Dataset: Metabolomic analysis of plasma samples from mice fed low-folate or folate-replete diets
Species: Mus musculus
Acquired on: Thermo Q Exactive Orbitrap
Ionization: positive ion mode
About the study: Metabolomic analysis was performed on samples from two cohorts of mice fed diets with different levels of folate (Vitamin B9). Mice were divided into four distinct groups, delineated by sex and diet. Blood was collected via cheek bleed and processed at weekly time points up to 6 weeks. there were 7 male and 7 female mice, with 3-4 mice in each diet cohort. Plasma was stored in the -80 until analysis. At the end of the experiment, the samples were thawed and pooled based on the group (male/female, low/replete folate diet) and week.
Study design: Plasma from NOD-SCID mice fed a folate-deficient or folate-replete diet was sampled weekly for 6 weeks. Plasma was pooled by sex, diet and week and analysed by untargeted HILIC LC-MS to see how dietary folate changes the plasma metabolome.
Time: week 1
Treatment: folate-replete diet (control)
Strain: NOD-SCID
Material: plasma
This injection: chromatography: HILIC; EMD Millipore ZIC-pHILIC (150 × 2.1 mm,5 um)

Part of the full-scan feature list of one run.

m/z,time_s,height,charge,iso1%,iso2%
599.614,589,1.2e6,3,97,-
216.063,589,1.2e6,-,-,-
288.075,589,9.0e5,-,-,-
329.149,589,9.0e5,-,-,-
238.045,589,5.6e5,-,-,-
212.085,589,4.4e5,-,-,-
710.785,589,4.0e5,-,-,-
92.046,589,2.8e5,-,-,-
101.035,589,2.4e5,-,-,-
400.147,589,2.3e5,-,-,-
86.951,589,1.6e5,-,-,-
781.913,590,5.3e5,-,-,-
829.278,590,5.1e5,-,-,-
214.099,590,4.5e5,-,-,-
868.568,590,4.3e5,-,-,-
384.114,590,3.8e5,-,-,-
194.085,590,3.4e5,-,-,-
194.118,590,2.7e5,-,-,-
618.181,590,2.4e5,-,-,-
724.697,591,5.9e5,-,-,-
90.065,591,2.1e5,-,-,-
781.555,593,5.8e5,-,-,-
715.615,593,4.6e5,-,-,-
714.232,593,3.8e5,-,-,-
735.571,593,3.2e5,-,-,-
679.925,593,3.2e5,-,-,-
763.595,593,3.1e5,-,-,-
716.103,593,2.9e5,-,-,-
159.068,594,7.5e5,-,-,-
89.055,594,6.7e5,-,-,-
176.094,594,6.1e5,-,-,-
750.440,594,5.8e5,-,-,-
788.163,594,4.3e5,-,-,-
793.283,594,3.7e5,-,-,-
792.273,594,3.6e5,-,-,-
749.945,594,3.0e5,-,-,-
787.710,594,2.4e5,-,-,-
159.082,595,6.6e5,-,-,-
715.663,595,5.3e5,-,-,-
968.472,595,4.8e5,-,-,-
107.065,595,3.7e5,-,-,-
159.085,595,3.4e5,-,-,-
131.047,595,2.8e5,-,-,-
100.076,595,2.8e5,-,-,-
153.071,595,2.6e5,-,-,-
216.057,595,2.0e5,-,-,-
141.066,596,1.2e6,-,-,-
744.632,596,9.6e5,-,-,-
750.393,596,9.4e5,1,49,-
160.074,596,9.0e5,-,-,-
130.098,596,9.0e5,-,-,-
750.151,596,5.5e5,-,-,-
781.663,596,4.8e5,-,-,-
131.107,596,4.4e5,-,-,-
715.710,596,3.6e5,-,-,-
787.812,596,2.9e5,-,-,-
86.060,596,2.9e5,-,-,-
215.062,596,2.6e5,-,-,-
714.564,596,2.2e5,-,-,-
189.113,596,2.2e5,-,-,-
137.106,596,1.7e5,-,-,-
373.180,597,1.2e6,-,-,-
387.190,597,9.6e5,-,-,-
791.271,597,8.0e5,-,-,-
351.198,597,7.7e5,-,-,-
149.057,597,6.1e5,-,-,-
714.469,597,4.1e5,-,-,-
158.093,597,4.0e5,-,-,-
803.231,597,3.5e5,-,-,-
153.063,597,3.2e5,-,-,-
199.082,597,3.1e5,-,-,-
125.000,597,2.9e5,-,-,-
103.955,597,2.6e5,-,-,-
365.207,597,2.4e5,-,-,-
135.060,597,2.3e5,-,-,-
220.067,598,1.0e6,-,-,-
409.172,598,5.1e5,-,-,-
142.050,598,3.9e5,-,-,-
833.586,598,3.3e5,-,-,-
750.488,598,2.9e5,-,-,-
758.828,598,2.8e5,-,-,-
395.162,598,2.3e5,-,-,-
200.103,600,7.2e5,-,-,-
181.058,600,3.5e5,-,-,-
653.476,600,3.3e5,-,-,-
121.966,600,2.7e5,-,-,-
710.830,601,7.1e5,-,-,-
246.145,601,6.3e5,-,-,-
781.762,601,5.1e5,-,-,-
652.387,601,3.9e5,-,-,-
715.901,601,2.8e5,-,-,-
285.119,602,8.2e5,-,-,-
185.077,602,5.2e5,-,-,-
837.614,602,3.1e5,-,-,-
241.129,602,3.0e5,-,-,-
329.005,602,3.0e5,-,-,-
420.319,602,2.8e5,-,-,-
327.008,602,2.5e5,-,-,-
793.409,603,4.9e5,-,-,-
357.122,603,4.0e5,-,-,-
715.711,603,3.8e5,-,-,-
244.129,603,1.8e5,-,-,-
714.326,604,4.7e5,-,-,-
750.344,604,4.3e5,-,-,-
791.153,605,6.6e5,-,-,-
714.376,605,3.8e5,-,-,-
183.019,605,3.5e5,-,-,-
219.098,605,3.3e5,-,-,-
152.047,605,3.0e5,-,-,-
98.060,605,2.2e5,-,-,-
121.045,607,3.2e5,-,-,-
750.249,607,3.2e5,-,-,-
746.916,607,2.3e5,-,-,-
134.045,608,9.6e5,-,-,-
92.046,608,5.9e5,-,-,-
233.915,608,5.4e5,-,-,-
822.803,608,3.6e5,-,-,-
814.686,608,3.5e5,-,-,-
262.050,608,3.4e5,-,-,-
716.148,608,2.4e5,-,-,-
968.473,608,2.3e5,-,-,-
136.022,608,1.9e5,-,-,-
137.106,608,1.9e5,-,-,-
212.013,608,1.8e5,-,-,-
243.109,609,9.3e5,-,-,-
308.091,609,6.3e5,-,-,-
710.739,609,3.7e5,-,-,-
333.140,609,3.3e5,-,-,-
681.903,609,3.1e5,-,-,-
212.105,609,3.0e5,-,-,-
682.041,609,2.5e5,-,-,-
325.113,609,2.1e5,-,-,-
370.355,609,1.6e5,-,-,-
195.003,610,5.3e5,-,-,-
239.139,610,4.9e5,-,-,-
98.984,610,4.5e5,-,-,-
772.583,610,3.3e5,-,-,-
968.585,610,2.4e5,-,-,-
496.340,610,2.2e5,-,-,-
814.627,611,6.3e5,-,-,-
173.021,611,6.0e5,-,-,-
87.511,611,3.0e5,-,-,-
744.489,611,2.8e5,-,-,-
90.066,611,2.7e5,-,-,-
853.620,613,2.6e5,-,-,-
681.720,613,2.6e5,-,-,-
270.100,613,1.7e5,-,-,-
90.177,613,1.5e5,-,-,-
87.175,613,1.4e5,-,-,-
160.967,614,5.1e5,-,-,-
698.157,614,3.7e5,-,-,-
763.593,614,2.9e5,-,-,-
838.628,614,2.2e5,-,-,-
248.170,614,1.6e5,-,-,-
87.399,615,7.1e5,-,-,-
781.861,615,6.7e5,-,-,-
781.812,615,4.7e5,-,-,-
235.913,615,4.6e5,-,-,-
166.098,615,3.4e5,-,-,-
864.575,615,2.8e5,-,-,-
166.071,615,2.7e5,-,-,-
822.698,615,2.6e5,-,-,-
84.620,615,1.8e5,-,-,-
84.285,616,5.5e5,-,-,-
790.620,616,5.1e5,-,-,-
822.907,616,4.4e5,-,-,-
84.508,616,4.1e5,-,-,-
187.126,616,3.9e5,-,-,-
711.012,616,3.1e5,-,-,-
732.552,616,3.0e5,-,-,-
708.227,616,2.8e5,-,-,-
155.107,616,2.8e5,-,-,-
710.828,616,2.7e5,-,-,-
84.396,616,2.5e5,-,-,-
268.902,616,2.0e5,-,-,-
86.951,616,1.7e5,-,-,-
186.124,616,1.4e5,-,-,-
286.151,617,9.8e5,-,-,-
751.496,617,3.4e5,-,-,-
970.364,617,1.7e5,-,-,-
781.711,618,4.4e5,-,-,-
228.196,618,3.3e5,-,-,-
746.797,618,3.0e5,-,-,-
279.159,618,2.8e5,-,-,-
277.116,618,2.8e5,-,-,-
196.040,618,2.2e5,-,-,-
714.470,618,1.8e5,-,-,-
212.176,618,1.6e5,-,-,-
172.133,620,7.1e5,-,-,-
146.027,620,5.8e5,-,-,-
314.075,620,3.5e5,-,-,-
259.092,620,3.2e5,-,-,-
756.551,620,2.7e5,-,-,-
126.953,620,2.0e5,-,-,-
290.020,620,1.8e5,-,-,-
90.055,620,1.7e5,-,-,-
744.727,621,6.4e5,-,-,-
822.854,621,4.0e5,-,-,-
212.087,621,3.6e5,-,-,-
826.216,621,1.9e5,-,-,-
